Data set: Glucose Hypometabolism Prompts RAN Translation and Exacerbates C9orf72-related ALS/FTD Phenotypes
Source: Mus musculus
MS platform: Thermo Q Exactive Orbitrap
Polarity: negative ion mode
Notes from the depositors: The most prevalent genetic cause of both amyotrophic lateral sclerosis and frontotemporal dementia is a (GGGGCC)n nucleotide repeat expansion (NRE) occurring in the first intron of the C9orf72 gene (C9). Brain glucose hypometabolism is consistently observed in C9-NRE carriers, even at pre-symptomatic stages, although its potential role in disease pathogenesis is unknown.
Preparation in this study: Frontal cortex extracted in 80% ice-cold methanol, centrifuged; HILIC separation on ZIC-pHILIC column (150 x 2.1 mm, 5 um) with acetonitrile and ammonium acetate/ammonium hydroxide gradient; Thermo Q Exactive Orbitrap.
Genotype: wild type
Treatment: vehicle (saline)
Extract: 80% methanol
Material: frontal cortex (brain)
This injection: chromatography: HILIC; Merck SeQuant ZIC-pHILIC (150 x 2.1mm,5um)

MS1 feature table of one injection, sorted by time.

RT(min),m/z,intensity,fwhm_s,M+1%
9.70,294.993,3.0e5,17,-
9.70,226.050,1.0e5,16,-
9.70,228.039,8.3e4,19,-
9.70,293.997,7.6e4,17,-
9.70,916.479,7.5e4,11,45
9.70,273.120,5.3e4,13,-
9.70,228.064,4.6e4,18,-
9.70,118.918,4.5e4,25,-
9.70,153.019,3.9e4,129,-
9.70,154.051,3.3e4,122,-
9.70,359.100,2.8e4,6,-
9.70,272.074,2.7e4,11,-
9.70,202.083,2.7e4,7,-
9.72,130.058,2.8e5,16,-
9.72,130.023,2.4e5,40,-
9.72,130.102,2.3e5,7,-
9.72,366.109,1.9e5,19,-
9.72,108.020,1.7e5,22,-
9.72,187.097,1.6e5,16,-
9.72,130.055,1.5e5,7,-
9.72,211.083,1.4e5,13,-
9.72,248.071,7.0e4,13,-
9.72,285.083,5.7e4,12,-
9.72,151.040,5.4e4,104,-
9.72,185.082,4.3e4,118,-
9.72,96.020,3.2e4,24,-
9.72,103.004,3.2e4,23,-
9.72,214.044,2.6e4,18,-
9.72,88.046,2.3e4,12,-
9.74,211.039,1.1e5,13,-
9.74,88.019,7.8e4,13,-
9.74,143.046,6.3e4,13,-
9.74,433.193,4.3e4,10,-
9.74,279.035,3.9e4,11,-
9.74,297.046,3.7e4,12,-
9.74,166.062,3.0e4,11,-
9.76,122.025,1.4e5,16,-
9.76,152.044,1.3e5,23,-
9.76,88.063,7.1e4,12,-
9.76,215.115,6.1e4,16,-
9.76,359.150,6.0e4,11,-
9.76,188.021,5.1e4,22,-
9.76,122.072,2.8e4,8,-
9.76,128.072,2.1e4,28,-
9.76,242.034,2.1e4,10,-
9.78,190.072,4.6e4,13,-
9.78,140.046,3.6e4,30,-
9.78,213.026,2.1e4,16,-
9.80,161.057,1.7e5,10,-
9.80,118.046,1.3e5,5,-
9.80,360.011,1.0e5,18,-
9.80,220.082,6.2e4,13,-
9.80,379.068,5.9e4,13,-
9.80,169.008,5.4e4,13,-
9.80,113.049,4.9e4,28,-
9.80,136.007,3.0e4,10,-
9.80,209.989,2.8e4,14,-
9.80,807.391,2.5e4,14,-
9.80,126.056,2.4e4,26,-
9.80,162.049,2.3e4,36,-
9.80,112.083,2.0e4,8,-
9.82,228.081,2.9e5,12,10
9.82,309.094,2.7e5,12,16
9.82,189.040,2.1e5,10,-
9.82,110.036,1.3e5,52,-
9.82,436.165,1.2e5,11,-
9.82,214.039,1.1e5,15,-
9.82,306.100,1.1e5,10,-
9.82,299.087,8.1e4,19,-
9.82,676.322,6.4e4,17,-
9.82,545.252,6.1e4,17,-
9.82,98.007,4.2e4,13,-
9.82,381.132,2.9e4,7,-
9.82,99.045,2.6e4,26,-
9.82,142.014,2.5e4,28,-
9.82,179.046,2.5e4,23,-
9.82,438.984,2.4e4,12,-
9.82,152.072,2.2e4,23,-
9.82,326.110,2.1e4,12,-
9.82,452.139,2.0e4,7,-
9.82,187.072,2.0e4,8,-
9.84,74.025,3.0e5,13,-
9.84,113.055,1.8e5,55,-
9.84,72.009,1.7e5,11,-
9.84,378.104,5.8e4,11,-
9.84,358.135,4.0e4,15,-
9.84,341.120,3.5e4,6,-
9.84,300.002,3.3e4,8,-
9.84,318.012,3.3e4,8,-
9.84,159.102,2.4e4,56,-
9.84,698.303,2.4e4,6,-
9.86,212.023,1.0e5,10,-
9.86,328.078,8.2e4,16,-
9.86,253.031,7.5e4,19,-
9.86,119.048,7.1e4,12,-
9.86,125.024,6.8e4,85,-
9.86,346.089,5.9e4,16,-
9.86,170.045,4.0e4,109,-
9.86,232.094,4.0e4,13,-
9.86,184.028,3.9e4,7,-
9.86,229.997,3.2e4,18,-
9.86,162.041,2.9e4,13,-
9.86,112.012,2.5e4,32,-
9.86,361.091,2.3e4,6,-
9.86,313.004,2.3e4,27,-
9.86,88.012,2.0e4,17,-
9.86,174.077,2.0e4,15,-
9.88,206.030,2.2e5,31,-
9.88,271.102,1.9e5,12,-
9.88,283.068,1.3e5,11,-
9.88,293.015,1.1e5,11,30
9.88,311.109,1.1e5,10,-
9.88,166.018,9.9e4,29,-
9.88,245.114,7.5e4,8,-
9.88,242.016,7.3e4,9,-
9.88,118.086,5.9e4,12,-
9.88,268.104,5.8e4,8,-
9.88,83.014,5.8e4,35,-
9.88,188.068,4.4e4,10,-
9.88,139.007,3.9e4,23,-
9.88,262.005,3.7e4,12,-
9.88,176.056,3.6e4,13,-
9.88,237.008,3.4e4,12,-
9.88,118.058,3.4e4,8,-
9.88,320.029,2.6e4,6,-
9.88,125.044,2.5e4,100,-
9.88,305.063,2.5e4,10,-
9.88,280.067,2.4e4,5,-
9.88,185.045,2.4e4,29,-
9.88,180.030,2.2e4,23,-
9.88,155.008,2.0e4,15,-
9.90,71.014,2.1e5,19,-
9.90,122.976,8.5e4,28,-
9.90,200.054,8.0e4,13,-
9.90,294.013,8.0e4,12,-
9.90,187.109,6.3e4,12,-
9.90,277.104,4.0e4,12,-
9.90,108.045,3.6e4,26,-
9.90,424.153,3.4e4,7,-
9.90,109.029,3.1e4,23,-
9.90,125.900,3.0e4,12,-
9.90,360.087,2.9e4,26,-
9.90,276.018,2.9e4,12,-
9.90,138.056,2.4e4,29,-
9.90,259.104,2.2e4,10,-
9.90,309.132,2.0e4,9,-
9.92,135.023,7.5e4,11,-
9.92,323.080,5.3e4,9,-
9.92,98.967,4.6e4,30,-
9.92,237.950,2.8e4,15,-
9.92,119.001,2.4e4,29,-
9.92,95.014,2.4e4,15,-
9.94,328.027,1.9e5,16,14
9.94,307.114,7.6e4,22,-
9.94,134.988,6.5e4,15,-
9.94,127.004,5.6e4,98,-
9.94,335.129,5.2e4,12,-
9.94,155.059,4.7e4,16,-
9.94,305.011,4.6e4,13,-
9.94,119.030,3.8e4,9,-
9.94,218.006,2.7e4,12,-
9.94,87.045,2.6e4,35,-
9.94,406.004,2.5e4,10,-
9.94,200.023,2.1e4,9,-
9.94,113.061,2.0e4,23,-
9.94,191.010,2.0e4,11,-
9.96,182.997,1.3e5,21,-
9.96,137.986,1.2e5,30,-
9.96,309.994,1.0e5,10,-
9.96,313.931,7.8e4,17,-
9.96,369.993,5.8e4,15,-
9.96,144.078,4.9e4,9,-
9.96,393.070,4.4e4,7,-
9.96,178.072,4.2e4,11,-
9.96,259.091,4.1e4,12,-
9.96,295.102,3.4e4,12,-
9.96,236.953,3.4e4,17,-
9.96,234.047,2.9e4,7,-
9.96,223.082,2.8e4,21,-
9.96,159.041,2.7e4,7,-
9.96,207.030,2.5e4,27,-
9.96,175.044,2.4e4,12,-
9.96,256.236,2.4e4,83,-
9.98,334.991,2.0e5,11,12
9.98,239.003,1.6e5,11,-
9.98,316.981,1.6e5,12,-
9.98,309.046,1.5e5,11,-
9.98,333.995,5.5e4,11,-
9.98,238.007,4.9e4,10,-
9.98,128.030,3.0e4,39,-
9.98,182.046,2.9e4,65,-
9.98,279.053,2.8e4,6,-
9.98,347.025,2.7e4,13,-
9.98,133.052,2.3e4,21,-
9.98,128.031,2.0e4,7,-
9.98,169.062,2.0e4,11,-
10.00,114.936,1.3e5,127,-
10.00,310.992,6.9e4,10,-
10.00,125.900,5.1e4,10,-
10.00,179.014,4.6e4,32,-
10.00,315.984,4.1e4,11,-
10.00,202.083,4.0e4,11,-
10.00,394.958,3.2e4,12,-
10.00,288.075,3.1e4,6,-
10.00,292.030,1.9e4,9,-
10.02,386.972,2.4e5,10,17
10.02,154.947,9.0e4,18,-
10.02,154.018,8.7e4,12,-
10.02,191.067,5.8e4,13,-
10.02,326.073,5.0e4,10,-
10.02,119.039,3.7e4,28,-
10.02,464.949,3.0e4,6,-
10.02,398.094,2.0e4,5,-
10.02,129.092,1.9e4,6,-
10.04,173.957,1.4e5,16,15
10.04,108.012,1.3e5,11,-
10.04,281.977,7.0e4,10,-
10.04,390.981,6.9e4,21,-
10.04,376.136,4.8e4,9,-
10.04,292.946,4.1e4,10,-
10.04,236.065,4.1e4,11,-
10.04,119.039,4.0e4,41,-
10.04,327.047,4.0e4,6,-
10.04,209.934,3.9e4,17,-
10.04,336.898,3.5e4,15,-
10.04,406.902,3.2e4,27,-
10.04,245.054,3.0e4,6,-
10.04,234.976,2.8e4,9,-
10.04,141.023,2.0e4,7,-
10.04,284.974,2.0e4,5,-
10.06,232.925,1.4e5,13,-
10.06,419.008,1.3e5,9,-
10.06,210.931,1.3e5,20,-
10.06,496.985,9.3e4,9,-
10.06,364.985,7.4e4,12,-
10.06,381.031,7.2e4,15,-
10.06,272.883,5.2e4,12,-
10.06,442.962,5.1e4,11,-
10.06,223.020,5.1e4,12,-
10.06,233.978,4.0e4,18,-
10.06,310.902,3.9e4,11,-
10.06,440.946,3.8e4,9,-
10.06,362.969,3.2e4,10,-
10.06,288.909,3.1e4,12,-
10.06,328.964,2.9e4,5,-
10.06,276.931,2.7e4,15,-
10.06,155.009,2.3e4,12,-
10.08,194.906,2.5e5,13,-
10.08,99.006,2.2e5,26,-
10.08,383.046,1.4e5,15,-
10.08,437.070,1.3e5,10,18
10.08,161.009,1.3e5,22,-
10.08,216.088,9.5e4,10,-
10.08,174.954,8.9e4,17,-
10.08,401.057,6.7e4,15,-
10.08,286.912,6.3e4,13,-
10.08,167.013,5.9e4,9,-
10.08,382.996,4.7e4,9,-
10.08,132.868,4.4e4,40,-
10.08,365.036,3.9e4,23,-
10.08,166.054,3.8e4,31,-
10.08,265.020,3.8e4,7,-
10.08,435.054,3.6e4,7,-
10.08,302.000,3.5e4,7,-
10.08,99.020,3.4e4,65,-
10.08,112.023,3.1e4,13,-
10.08,258.921,2.3e4,16,-
10.08,233.924,2.1e4,10,-
10.08,198.954,1.9e4,9,-
10.10,325.125,2.1e5,7,-
10.10,397.004,7.9e4,5,-
10.10,120.012,6.9e4,23,-
10.10,133.014,6.7e4,30,-
10.10,300.039,5.5e4,16,-
10.10,280.104,4.9e4,10,-
10.10,243.062,4.9e4,12,-
10.10,320.092,4.7e4,11,-
10.10,195.906,4.2e4,12,-
10.10,226.039,4.2e4,11,-
10.10,193.024,4.0e4,34,-
10.10,218.030,2.2e4,6,-
10.12,375.950,2.3e5,6,-
10.12,320.026,1.2e5,6,-
10.12,152.996,9.3e4,10,-
10.12,321.023,7.4e4,6,-
10.12,159.066,6.4e4,122,-
10.12,202.072,5.2e4,10,-
10.12,141.030,5.2e4,127,-
10.12,116.929,4.8e4,22,-
10.12,218.078,4.2e4,7,-
10.12,345.023,4.1e4,7,-
10.12,320.062,3.7e4,26,-
10.12,88.988,3.3e4,33,-
10.12,112.015,3.2e4,64,-
10.12,149.945,3.0e4,84,-
10.12,201.077,2.9e4,32,-
10.12,245.086,2.4e4,7,-
10.12,155.008,2.2e4,12,-
10.14,170.997,2.6e5,33,-
10.14,299.969,1.5e5,7,-
10.14,79.957,9.9e4,6,-
10.14,245.114,9.4e4,8,-
10.14,460.110,8.4e4,8,-
10.14,372.970,7.3e4,12,-
10.14,125.900,6.7e4,12,-
10.14,147.946,6.5e4,90,-
10.14,300.131,5.6e4,5,-
10.14,306.076,5.3e4,33,-
10.14,308.032,4.1e4,6,-
10.16,109.041,2.1e5,7,-
10.16,298.972,1.4e5,7,-
10.16,418.000,1.1e5,5,-
10.16,466.123,1.1e5,7,-
10.16,336.105,1.0e5,10,-
10.16,365.135,8.8e4,14,-
10.16,174.088,7.0e4,11,-
10.16,279.077,6.8e4,7,-
10.16,257.078,5.9e4,6,-
10.16,304.071,5.3e4,6,-
10.16,160.061,4.2e4,28,-
10.16,87.020,4.1e4,72,-
10.16,254.034,4.1e4,7,-
10.16,243.039,4.0e4,18,-
10.16,190.072,3.9e4,7,-
10.16,175.061,3.5e4,18,-
10.16,188.056,3.3e4,8,-
10.16,391.021,2.7e4,11,-
10.18,294.993,2.0e5,30,-
10.18,401.946,1.2e5,5,-
10.18,396.018,6.2e4,13,-
10.18,182.032,4.3e4,5,-
10.18,401.130,3.9e4,6,-
10.18,269.014,3.6e4,7,-
10.18,208.057,3.4e4,6,-
10.18,148.069,3.4e4,9,-
10.18,119.069,3.0e4,18,-
10.20,211.001,1.8e5,13,-
10.20,521.033,1.5e5,23,-
10.20,646.048,1.2e5,7,-
10.20,156.005,1.0e5,81,-
10.20,273.000,9.9e4,18,-
10.20,307.067,7.3e4,11,-
10.20,771.062,6.9e4,21,-
10.20,127.004,6.7e4,23,-
10.20,335.095,6.1e4,27,-
10.20,152.035,5.0e4,120,-
10.20,164.000,4.8e4,6,-
10.20,189.077,3.9e4,51,-
10.20,396.116,3.7e4,11,-
10.22,145.017,3.0e5,13,-
10.22,156.001,1.9e5,190,-
10.22,145.071,1.8e5,6,-
10.22,124.022,1.5e5,15,-
10.22,293.997,9.2e4,13,-
10.22,125.900,8.9e4,14,-
10.22,145.043,7.5e4,12,-
10.22,118.918,7.2e4,14,-
10.22,104.035,6.0e4,111,-
10.22,161.057,5.7e4,8,-
10.24,126.031,3.0e5,52,-
10.24,136.991,1.3e5,168,-
10.24,156.998,1.3e5,118,-
10.24,145.302,8.8e4,11,-
10.26,125.035,2.7e5,14,-
10.26,163.025,1.6e5,15,-
10.26,123.987,1.4e5,7,-
10.26,181.038,9.6e4,12,-
10.26,191.056,7.5e4,43,-
10.26,97.041,2.8e4,23,-
10.28,811.587,1.1e5,9,-
10.28,874.595,6.5e4,7,42
10.28,163.040,5.9e4,21,-
10.28,257.176,3.6e4,49,-
10.28,241.050,2.7e4,8,-
10.30,205.072,1.5e5,13,-
10.30,999.109,1.2e5,11,-
10.30,936.602,1.2e5,7,52
10.30,101.072,8.9e4,11,-
10.32,106.981,1.1e5,9,-
10.32,128.007,1.0e5,13,-
10.32,103.053,9.8e4,13,-
10.32,286.978,8.9e4,8,-
10.32,272.008,6.1e4,8,-
10.32,808.118,5.7e4,5,-
10.32,81.953,2.6e4,9,-
10.34,250.020,2.6e5,9,-
10.34,403.555,1.8e5,15,42
10.34,122.025,1.8e5,21,-
10.34,376.032,5.5e4,9,-
10.36,253.013,5.0e4,9,-
10.38,290.088,9.8e4,13,-
10.38,147.020,6.3e4,89,-
10.38,221.984,5.0e4,17,-
10.38,119.025,4.1e4,83,-
10.40,164.000,8.1e4,13,-
10.42,415.103,2.1e5,12,26
10.42,558.127,3.9e4,10,-
10.42,122.033,2.9e4,22,-
10.42,320.081,2.9e4,12,-
10.42,138.031,2.8e4,16,-
